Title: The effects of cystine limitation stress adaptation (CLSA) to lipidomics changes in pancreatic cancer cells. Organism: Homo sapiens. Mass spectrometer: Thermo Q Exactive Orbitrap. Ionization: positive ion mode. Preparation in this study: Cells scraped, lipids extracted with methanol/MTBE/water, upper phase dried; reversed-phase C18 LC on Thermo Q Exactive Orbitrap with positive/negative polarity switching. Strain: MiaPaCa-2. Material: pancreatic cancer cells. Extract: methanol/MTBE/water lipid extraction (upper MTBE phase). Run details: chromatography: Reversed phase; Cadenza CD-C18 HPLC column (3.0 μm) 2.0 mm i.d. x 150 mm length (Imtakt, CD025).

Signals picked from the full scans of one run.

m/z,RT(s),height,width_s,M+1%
368.389,982,2.8e6,12,-
792.553,982,1.6e6,15,50
392.300,982,4.7e5,18,-
172.170,982,3.7e5,74,-
172.206,984,5.5e6,289,-
184.170,984,3.4e6,288,15
156.138,984,1.6e6,290,-
852.551,984,9.6e5,15,53
199.217,984,6.1e5,29,-
171.157,984,5.0e5,94,-
198.185,988,3.6e6,424,-
736.491,988,1.1e6,9,-
333.246,988,4.9e5,12,-
716.521,991,1.2e6,10,-
199.181,991,6.3e5,10,-
700.489,994,1.3e6,12,-
750.565,996,2.1e6,10,-
742.538,996,1.8e6,32,44
888.559,996,1.7e6,9,-
184.073,996,1.3e6,15,-
662.476,996,1.3e6,7,-
697.525,996,9.6e5,13,-
213.112,996,4.7e5,27,-
882.600,999,5.7e6,10,57
726.505,999,2.4e6,12,58
769.557,999,1.7e6,10,-
805.643,999,1.3e6,9,-
186.228,999,3.7e5,32,-
834.594,1001,3.7e6,10,52
182.633,1003,8.1e5,8,-
802.536,1003,6.5e5,15,-
726.542,1003,5.4e5,7,-
650.512,1004,3.5e6,10,-
752.520,1004,3.4e6,23,52
730.471,1004,1.8e6,19,-
764.558,1004,9.2e5,8,-
723.541,1006,2.8e6,10,44
358.259,1006,1.2e6,36,-
805.556,1006,1.1e6,14,-
762.543,1006,9.3e5,13,-
418.243,1006,8.0e5,7,-
416.301,1006,3.3e5,13,-
788.522,1009,5.1e6,13,56
320.207,1009,1.0e6,9,-
419.284,1009,8.8e5,13,-
402.249,1009,8.5e5,19,-
319.195,1009,7.1e5,24,-
335.189,1009,7.1e5,21,-
419.316,1009,6.7e5,26,-
348.275,1009,5.3e5,13,-
538.163,1011,2.6e6,8,-
860.609,1011,2.5e6,11,-
406.280,1011,2.3e6,15,-
446.311,1011,2.0e6,15,-
288.180,1011,1.1e6,36,-
332.207,1011,9.8e5,26,-
478.301,1011,9.3e5,26,-
197.201,1011,8.7e5,47,-
302.233,1011,7.7e5,17,-
743.542,1011,7.3e5,24,-
363.221,1011,6.8e5,23,-
336.238,1011,5.7e5,26,-
446.275,1011,5.3e5,35,-
213.232,1011,5.2e5,9,-
171.102,1011,4.8e5,58,-
242.284,1011,4.5e5,31,-
728.522,1014,4.3e6,20,42
295.210,1014,1.1e6,53,-
420.296,1014,9.9e5,35,-
322.223,1014,6.5e5,28,-
814.537,1017,4.1e6,10,41
926.576,1017,3.0e6,13,61
168.138,1017,3.5e5,40,-
405.268,1017,3.5e5,14,-
712.491,1020,3.3e6,13,46
900.560,1020,2.3e6,12,67
738.542,1020,2.1e6,8,-
420.332,1020,4.5e5,21,-
196.170,1020,3.7e5,28,-
834.528,1021,4.8e6,18,64
778.535,1021,2.8e6,20,63
734.569,1021,1.1e6,6,-
189.137,1021,1.0e6,12,-
173.209,1021,5.6e5,38,-
227.128,1021,4.8e5,43,-
794.508,1021,4.2e5,16,-
403.289,1021,3.2e5,26,-
672.541,1024,3.2e6,9,46
376.233,1024,1.9e6,47,-
329.005,1024,7.6e5,24,-
277.180,1024,6.8e5,31,-
808.514,1026,5.5e6,11,40
662.476,1026,3.0e6,15,48
790.574,1026,2.0e6,11,-
360.238,1026,1.5e6,42,-
346.259,1026,1.5e6,41,-
765.561,1026,1.4e6,11,-
436.254,1026,1.3e6,51,-
814.606,1026,9.7e5,11,-
216.160,1026,6.6e5,17,-
159.194,1026,6.5e5,27,-
181.170,1026,6.3e5,43,-
504.354,1026,3.5e5,20,-
692.522,1029,4.8e6,16,-
404.264,1029,2.6e6,42,-
420.259,1029,1.7e6,42,-
332.243,1029,1.4e6,13,-
434.275,1029,1.3e6,41,-
476.322,1029,1.1e6,39,-
334.222,1029,8.8e5,17,-
536.343,1029,8.4e5,24,-
316.212,1029,8.1e5,38,-
272.149,1029,7.1e5,16,-
460.291,1029,6.9e5,17,-
183.186,1029,6.3e5,30,-
404.301,1029,5.6e5,35,-
356.243,1029,5.5e5,37,-
518.333,1029,5.3e5,12,-
522.328,1029,5.3e5,17,-
212.201,1032,1.9e6,98,-
232.154,1032,1.2e6,30,-
816.648,1032,1.0e6,12,-
520.349,1032,1.0e6,15,-
374.290,1032,7.7e5,22,-
274.201,1032,6.3e5,20,-
450.306,1032,6.2e5,35,-
476.286,1032,5.4e5,28,-
304.248,1032,5.3e5,13,-
328.248,1032,3.8e5,17,-
199.181,1032,3.5e5,20,-
323.189,1032,3.5e5,23,-
418.280,1035,3.2e6,47,-
802.535,1035,2.7e6,9,-
402.285,1035,2.5e6,18,-
390.285,1035,2.3e6,42,-
362.254,1035,2.0e6,42,-
432.296,1035,1.9e6,25,-
390.249,1035,1.7e6,25,-
376.269,1035,1.5e6,35,-
746.511,1035,1.2e6,12,-
304.212,1035,1.2e6,19,-
167.154,1035,1.1e6,19,-
400.270,1035,1.0e6,28,-
416.301,1035,9.7e5,15,-
464.322,1035,9.7e5,18,-
372.275,1035,9.6e5,24,-
492.317,1035,9.2e5,45,-
318.227,1035,8.7e5,18,-
460.327,1035,8.0e5,12,-
422.275,1035,7.8e5,36,-
407.283,1035,6.4e5,18,-
272.222,1035,6.1e5,28,-
182.190,1035,6.1e5,24,-
360.274,1035,5.9e5,43,-
434.239,1035,5.8e5,47,-
364.269,1035,5.7e5,15,-
358.222,1035,5.7e5,13,-
447.315,1035,5.6e5,12,-
348.274,1035,5.5e5,15,-
430.316,1035,5.4e5,15,-
738.543,1037,3.9e6,12,43
462.306,1037,2.7e6,43,35
804.551,1037,2.3e6,15,-
374.254,1037,1.8e6,42,-
448.291,1037,1.8e6,45,-
388.269,1037,1.7e6,42,-
348.238,1037,1.4e6,22,-
378.249,1037,1.3e6,22,-
344.243,1037,1.1e6,24,-
276.181,1037,9.1e5,15,-
506.333,1037,6.8e5,15,-
490.338,1037,6.7e5,18,-
230.212,1037,6.6e5,30,-
360.202,1037,4.0e5,20,-
677.559,1041,4.7e6,11,47
764.559,1041,3.7e6,11,47
816.590,1041,1.3e6,14,61
244.191,1041,7.4e5,23,-
492.281,1041,4.2e5,29,-
790.538,1044,3.1e6,14,-
790.575,1044,2.6e6,12,44
776.523,1044,2.5e6,11,33
907.531,1044,2.0e6,11,-
986.669,1044,1.9e6,8,-
706.528,1044,1.6e6,11,-
625.519,1044,1.4e6,8,-
336.202,1044,1.4e6,55,-
494.296,1044,7.5e5,23,-
374.217,1044,7.0e5,47,-
394.244,1044,6.3e5,21,-
155.107,1044,3.5e5,34,-
466.265,1044,3.5e5,29,-
725.396,1046,3.5e6,12,-
885.548,1046,2.4e6,12,49
688.528,1046,2.3e6,12,-
683.350,1046,1.7e6,12,-
352.197,1046,7.5e5,20,-
324.202,1046,7.0e5,11,-
410.239,1046,6.5e5,22,-
376.197,1046,6.3e5,19,-
